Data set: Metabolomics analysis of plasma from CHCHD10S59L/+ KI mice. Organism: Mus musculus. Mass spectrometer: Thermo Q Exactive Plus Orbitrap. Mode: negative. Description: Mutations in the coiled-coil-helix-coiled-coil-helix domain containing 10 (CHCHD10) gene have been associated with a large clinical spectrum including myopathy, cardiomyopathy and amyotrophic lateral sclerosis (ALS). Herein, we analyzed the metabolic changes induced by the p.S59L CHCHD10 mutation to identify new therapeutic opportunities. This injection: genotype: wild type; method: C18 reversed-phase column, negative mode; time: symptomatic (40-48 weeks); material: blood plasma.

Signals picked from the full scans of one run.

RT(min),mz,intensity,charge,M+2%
13.23,273.187,1.6e5,-,-
13.24,118.926,4.8e5,-,-
13.24,243.197,3.8e5,-,-
13.24,413.292,4.9e5,1,-
13.25,498.290,1.6e5,1,-
13.25,295.228,9.1e5,1,-
13.25,407.281,8.8e5,1,-
13.25,342.172,8.6e5,1,-
13.25,443.350,4.7e5,1,-
13.25,100.925,4.2e5,-,-
13.25,198.931,3.9e5,-,-
13.25,100.932,2.5e5,-,-
13.25,146.997,2.3e5,-,-
13.25,457.333,2.2e5,1,-
13.25,249.150,2.2e5,1,-
13.25,363.216,1.8e5,-,-
13.25,246.887,1.8e5,-,-
13.26,656.886,2.0e5,-,-
13.26,260.902,1.6e5,-,-
13.26,132.942,2.9e5,-,-
13.26,321.244,1.5e5,-,-
13.28,347.260,1.7e5,-,-
13.28,712.406,3.0e5,1,-
13.28,104.953,2.1e5,-,-
13.28,325.170,1.9e5,-,-
13.29,133.923,1.7e5,-,-
13.29,186.113,5.0e5,1,-
13.29,748.307,3.2e5,-,-
13.29,444.973,1.9e5,-,-
13.29,358.261,1.6e5,-,-
13.31,680.319,1.0e6,1,10
13.31,724.307,5.4e5,-,-
13.31,351.203,3.3e5,1,-
13.32,167.032,1.9e5,-,-
13.32,225.061,1.8e5,-,-
13.32,792.294,1.7e5,-,-
13.33,528.310,2.5e5,-,-
13.33,578.303,2.1e5,1,-
13.33,313.112,2.1e5,-,-
13.33,342.114,1.7e5,-,-
13.33,477.426,1.5e5,-,-
13.33,725.311,2.0e5,-,-
13.33,558.395,1.7e5,-,-
13.34,556.299,2.9e5,-,-
13.34,651.280,2.6e5,-,-
13.34,519.252,2.6e5,1,22
13.34,637.265,2.3e5,1,-
13.34,209.085,2.0e5,-,-
13.34,552.309,1.5e5,-,-
13.35,694.290,6.2e5,1,-
13.35,762.278,3.8e5,1,-
13.35,439.202,1.6e5,-,-
13.35,554.303,9.5e5,-,-
13.35,768.294,8.5e5,-,-
13.35,830.266,2.4e5,-,-
13.35,269.188,1.8e5,-,-
13.36,256.156,6.6e5,-,-
13.36,650.278,6.4e5,-,-
13.36,224.129,5.9e5,1,-
13.36,437.291,5.8e5,1,-
13.36,836.282,3.4e5,-,-
13.36,622.291,2.7e5,1,43
13.36,415.271,4.4e5,-,-
13.37,487.292,5.3e5,1,-
13.37,535.292,4.0e5,-,-
13.37,511.292,3.7e5,1,-
13.37,769.298,3.1e5,-,-
13.37,555.306,2.5e5,-,-
13.37,704.250,1.7e5,-,-
13.37,636.262,6.0e5,-,-
13.37,146.922,1.5e5,-,-
13.38,89.023,1.1e6,1,-
13.39,297.244,1.0e6,1,-
13.40,530.304,2.5e5,-,-
13.40,387.157,4.1e5,-,-
13.40,612.262,2.6e5,-,-
13.40,543.340,2.0e5,-,-
13.42,369.244,1.7e5,1,-
13.43,739.425,2.1e5,-,-
13.43,100.932,2.2e5,-,-
13.45,545.276,5.2e5,1,-
13.45,738.422,4.8e5,-,-
13.45,407.203,2.3e5,-,-
13.45,498.291,2.3e5,-,-
13.45,327.255,9.7e5,1,-
13.45,339.216,8.0e5,1,-
13.45,145.923,3.1e5,-,-
13.45,349.236,1.9e5,-,-
13.45,283.228,1.6e5,1,-
13.45,173.925,5.4e5,-,-
13.45,452.279,3.8e5,1,-
13.45,423.276,3.0e5,1,-
13.45,295.228,2.9e5,1,-
13.45,407.282,1.5e5,1,-
13.46,299.202,1.7e5,1,-
13.46,435.177,1.6e5,1,-
13.46,552.332,9.2e5,1,-
13.46,102.956,3.5e5,-,-
13.46,367.190,2.8e5,1,-
13.46,442.257,2.7e5,-,-
13.46,497.274,2.0e5,-,-
13.47,421.297,6.0e5,1,-
13.47,590.348,4.8e5,-,-
13.47,279.128,1.6e5,-,-
13.48,317.952,1.7e5,-,-
13.49,495.382,2.3e5,1,-
13.49,581.327,1.6e5,-,-
13.49,620.319,1.5e5,1,-
13.49,146.960,4.5e5,-,-
13.50,485.280,5.0e5,-,-
13.50,514.894,4.6e5,1,-
13.50,440.890,2.5e5,-,-
13.50,413.292,1.8e5,1,-
13.50,337.239,1.7e5,-,-
13.50,520.911,4.0e5,-,-
13.50,379.157,3.4e5,-,-
13.50,588.898,2.4e5,-,-
13.50,650.869,2.3e5,-,-
13.51,576.865,1.5e5,-,-
13.51,452.924,6.8e5,-,-
13.51,102.956,4.4e5,-,-
13.51,115.907,2.8e5,-,-
13.51,249.964,1.8e5,-,-
13.52,582.882,2.9e5,-,-
13.52,372.902,2.1e5,-,-
13.53,297.244,4.0e5,1,-
13.53,299.260,3.2e5,-,-
13.53,508.877,1.8e5,-,-
13.53,90.932,2.9e5,-,-
13.53,287.223,2.1e5,-,-
13.54,100.925,4.2e5,-,-
13.54,421.227,3.1e5,-,-
13.54,529.305,2.4e5,-,-
13.54,612.353,2.3e5,-,-
13.54,117.924,4.6e5,-,-
13.54,134.894,2.7e5,-,-
13.55,451.307,2.3e5,1,-
13.55,283.228,1.9e5,-,-
13.56,224.129,7.1e5,-,-
13.56,614.348,3.9e5,-,-
13.56,666.278,1.7e5,-,-
13.56,90.932,2.8e5,-,-
13.57,598.291,3.1e5,-,-
13.57,323.259,2.8e5,-,-
13.58,333.229,1.8e5,-,-
13.58,608.357,8.3e5,1,12
13.58,281.143,1.7e5,-,-
13.58,71.012,1.6e5,-,-
13.58,256.156,6.3e5,1,-
13.58,113.023,2.4e5,-,-
13.58,539.996,1.6e5,-,-
13.59,379.235,4.9e5,1,-
13.59,255.233,3.2e5,-,-
13.59,87.007,2.1e5,-,-
13.59,568.354,2.1e5,-,-
13.60,463.292,6.0e5,1,-
13.60,399.276,1.7e5,-,-
13.61,532.299,5.9e5,-,-
13.61,149.027,1.9e5,-,-
13.61,612.262,1.1e6,-,-
13.61,670.290,9.5e5,-,-
13.61,540.662,1.7e5,-,-
13.62,627.280,5.2e5,1,-
13.62,531.307,4.8e5,-,-
13.62,101.023,3.1e5,-,-
13.62,610.325,8.0e5,1,-
13.62,670.396,2.7e5,-,-
13.62,688.263,1.8e5,-,-
13.63,594.342,8.9e5,-,-
13.63,533.303,1.6e5,-,-
13.63,269.188,1.9e5,-,-
13.64,671.293,2.8e5,-,-
13.64,489.308,2.3e5,-,-
13.64,613.265,4.2e5,-,-
13.64,694.265,2.5e5,1,-
13.64,652.383,1.9e5,1,-
13.65,539.418,6.1e5,-,-
13.65,595.346,3.1e5,-,-
13.65,257.212,2.7e5,-,-
13.65,342.265,2.5e5,1,-
13.65,478.294,1.8e5,1,-
13.66,299.260,4.0e5,-,-
13.66,75.007,3.4e5,-,-
13.66,118.926,3.2e5,-,-
13.66,680.250,2.6e5,1,-
13.66,171.946,1.6e5,-,-
13.66,812.283,4.1e5,-,-
13.66,658.335,3.5e5,1,-
13.67,744.295,1.1e6,-,-
13.67,738.277,5.8e5,1,-
13.67,351.255,2.4e5,-,-
13.67,726.323,1.8e5,-,-
13.67,592.354,2.1e5,-,-
13.67,806.502,1.7e5,-,-
13.68,664.384,1.6e5,-,-
13.68,745.298,4.0e5,-,-
13.68,118.926,3.4e5,-,-
13.68,102.956,2.3e5,-,-
13.68,431.318,2.2e5,1,-
13.68,539.368,2.0e5,-,-
13.69,356.130,4.2e5,1,-
13.69,443.302,3.4e5,1,-
13.69,365.232,1.6e5,-,-
13.69,557.327,5.4e5,1,-
13.70,297.244,9.0e5,1,-
13.70,344.281,3.0e5,1,-
13.70,227.201,7.5e5,1,-
13.70,414.136,2.9e5,1,-
13.70,357.160,2.8e5,1,-
13.70,431.164,2.6e5,-,-
13.70,776.437,1.6e5,-,-
13.70,295.189,1.1e6,1,-
13.70,584.358,2.9e5,-,-
13.70,363.177,2.7e5,1,-
13.70,375.133,2.1e5,-,-
13.70,429.286,1.8e5,1,-
13.70,610.354,1.7e5,1,32
13.71,117.918,1.0e6,-,-
13.71,524.408,3.6e5,1,-
13.71,425.148,2.6e5,-,-
13.73,149.027,1.6e5,-,-
13.73,445.297,5.3e5,1,-
13.73,313.165,2.3e5,-,-
13.74,806.265,3.5e5,-,-
13.74,312.173,7.5e5,-,-
13.74,100.925,3.6e5,-,-
13.74,636.389,2.5e5,1,-
13.74,399.276,2.4e5,-,-
13.74,339.233,1.7e5,-,-
13.74,313.239,2.9e5,-,-
13.75,281.143,1.7e5,-,-
13.76,435.312,6.6e5,1,-
13.76,367.247,2.7e5,1,-
13.76,61.987,2.7e5,-,-
13.77,131.943,9.8e5,-,-
13.77,473.365,1.6e5,-,-
13.77,483.381,2.8e5,1,-
13.77,369.205,2.8e5,-,-
13.77,668.415,1.5e5,-,-
13.78,285.244,8.8e5,1,-
13.78,634.372,2.9e5,1,-
13.78,341.270,1.9e5,1,-
13.78,377.143,3.5e5,-,-
13.78,100.932,2.6e5,-,-
13.78,489.308,1.9e5,-,-
13.78,439.202,1.6e5,-,-
13.78,114.989,2.0e5,-,-
13.78,353.231,1.6e5,-,-
13.78,323.154,1.6e5,-,-
13.79,277.218,9.5e5,1,-
13.79,666.400,2.3e5,1,-
13.79,437.328,1.6e5,-,-
13.80,345.205,3.1e5,-,-
13.80,335.260,2.9e5,-,-
13.80,443.302,2.3e5,-,-
13.80,507.329,2.3e5,-,-
13.81,698.427,1.7e5,1,-
13.81,509.397,1.8e5,-,-
13.82,638.278,4.7e5,1,-
13.82,764.293,3.7e5,1,-
13.82,506.326,7.5e5,-,-
13.82,556.319,6.2e5,-,-
13.82,652.293,5.1e5,1,-
13.82,696.305,5.1e5,1,-
13.82,312.255,4.2e5,-,-
13.82,838.298,3.1e5,-,-
13.82,676.384,2.3e5,-,-
13.82,749.285,2.1e5,1,-
13.83,558.315,2.2e5,1,-
13.83,767.244,1.0e6,1,20
13.83,671.269,2.0e5,1,41
13.84,706.266,1.9e5,-,-
13.84,770.310,7.0e5,1,11
13.84,61.987,2.4e5,-,-
13.85,832.281,2.2e5,1,-
13.85,620.358,1.7e5,-,-
13.85,624.306,2.3e5,-,-
13.85,704.329,2.0e5,-,-
13.86,421.297,2.5e5,1,-
13.86,494.970,1.6e5,-,-
13.87,171.102,1.9e5,-,-
13.87,650.405,8.4e5,1,11
13.87,173.925,4.3e5,-,-
13.87,487.368,2.9e5,1,-
13.87,115.906,1.6e5,-,-
13.88,565.384,8.0e5,-,-
13.90,326.271,3.2e5,1,-
13.91,382.146,3.1e5,1,-
13.91,383.176,3.1e5,-,-
13.91,529.282,1.0e6,1,8
13.91,321.205,5.8e5,1,-
13.91,457.181,2.2e5,1,-
13.91,440.151,1.8e5,1,-
13.91,804.576,1.7e5,-,-
13.92,297.244,6.2e5,1,-
13.92,449.328,4.9e5,-,-
13.92,519.151,1.6e5,1,-
13.92,682.431,6.2e5,1,10
13.92,389.193,2.6e5,1,-
13.92,587.138,1.5e5,-,-
13.93,451.163,2.3e5,-,-
13.94,680.415,2.1e5,1,-
13.95,712.442,5.2e5,1,14
13.95,450.332,1.7e5,-,-
13.95,100.932,3.2e5,-,-
13.96,134.894,3.8e5,-,-
13.96,90.932,3.1e5,-,-
13.96,115.886,3.0e5,-,-
13.96,370.146,2.5e5,-,-
13.96,740.437,1.6e5,-,-
13.97,114.933,1.0e6,-,-
13.97,221.947,4.5e5,-,-
13.97,101.923,2.9e5,-,-
13.97,104.953,1.6e5,-,-
13.97,369.205,2.5e5,-,-
13.97,279.128,2.3e5,-,-
13.97,114.989,2.1e5,-,-
13.97,260.917,2.1e5,-,-
13.97,194.924,1.8e5,-,-
13.98,89.023,1.1e6,-,-
13.98,226.966,5.9e5,-,-
13.98,417.341,3.6e5,1,-
13.98,401.310,3.0e5,1,-
13.98,385.315,1.9e5,-,-
13.98,724.874,1.8e5,-,-
13.98,391.289,7.6e5,1,-
13.98,224.129,7.5e5,1,-
13.98,265.148,7.4e5,1,-
13.98,375.276,6.3e5,-,-
13.98,309.175,5.5e5,1,-
13.98,110.975,5.4e5,-,-
13.98,97.930,4.3e5,-,-
13.98,380.190,4.2e5,1,-
13.98,549.402,3.9e5,1,-
13.98,362.941,3.5e5,-,-
13.98,328.904,2.9e5,-,-
13.98,576.865,2.8e5,-,-
13.98,786.843,2.3e5,-,-
13.98,339.148,2.3e5,-,-
13.98,323.190,2.2e5,-,-
13.98,365.247,2.2e5,-,-
13.98,431.320,2.2e5,-,-
13.98,433.336,2.2e5,1,-
13.98,149.027,2.0e5,-,-
13.98,325.148,1.9e5,-,-
13.98,309.206,1.9e5,-,-
13.98,351.149,1.9e5,-,-
13.98,306.920,1.8e5,-,-
13.98,210.113,1.8e5,-,-
13.99,514.894,9.6e5,1,-
13.99,520.911,8.8e5,1,-
13.99,535.386,7.2e5,1,-
13.99,588.898,6.4e5,-,-
13.99,650.869,5.3e5,-,-
13.99,440.890,3.8e5,-,-
13.99,396.891,3.8e5,-,-
13.99,294.954,3.3e5,1,-
13.99,401.143,2.9e5,1,-
13.99,372.902,2.8e5,-,-
13.99,317.952,2.5e5,1,-
13.99,327.164,2.5e5,1,-
13.99,376.217,1.6e5,-,-
13.99,311.935,1.5e5,-,-
13.99,114.933,1.1e6,-,-
13.99,100.932,6.7e5,-,-
13.99,61.987,5.9e5,-,-
13.99,133.923,4.3e5,-,-
13.99,489.363,3.7e5,-,-
13.99,718.857,2.3e5,-,-
13.99,171.946,2.1e5,-,-
13.99,398.887,1.9e5,-,-
13.99,238.932,1.8e5,-,-
13.99,439.202,1.8e5,-,-
13.99,100.925,1.0e6,1,-
13.99,97.930,4.1e5,-,-
13.99,508.877,3.4e5,-,-
13.99,656.886,3.3e5,-,-
13.99,115.039,2.4e5,-,-
13.99,307.159,2.2e5,-,-
13.99,407.284,1.9e5,-,-
13.99,246.887,1.8e5,-,-
14.00,146.960,5.3e5,-,-
14.00,304.914,4.7e5,-,-
14.00,249.964,2.3e5,-,-
14.00,516.281,1.9e5,-,-
14.00,159.946,1.9e5,-,-
14.00,582.882,7.2e5,-,-
14.00,690.400,4.8e5,-,-
14.00,118.932,2.4e5,-,-
14.00,146.997,2.2e5,-,-
14.00,142.928,1.8e5,-,-
14.01,134.894,4.2e5,-,-
14.01,61.987,3.2e5,-,-
14.01,190.928,1.8e5,-,-
14.01,718.248,1.7e5,-,-
14.01,485.397,4.7e5,1,-
14.01,145.923,4.6e5,-,-
14.01,192.928,4.0e5,-,-
14.01,622.335,3.5e5,-,-
14.01,90.932,2.9e5,-,-
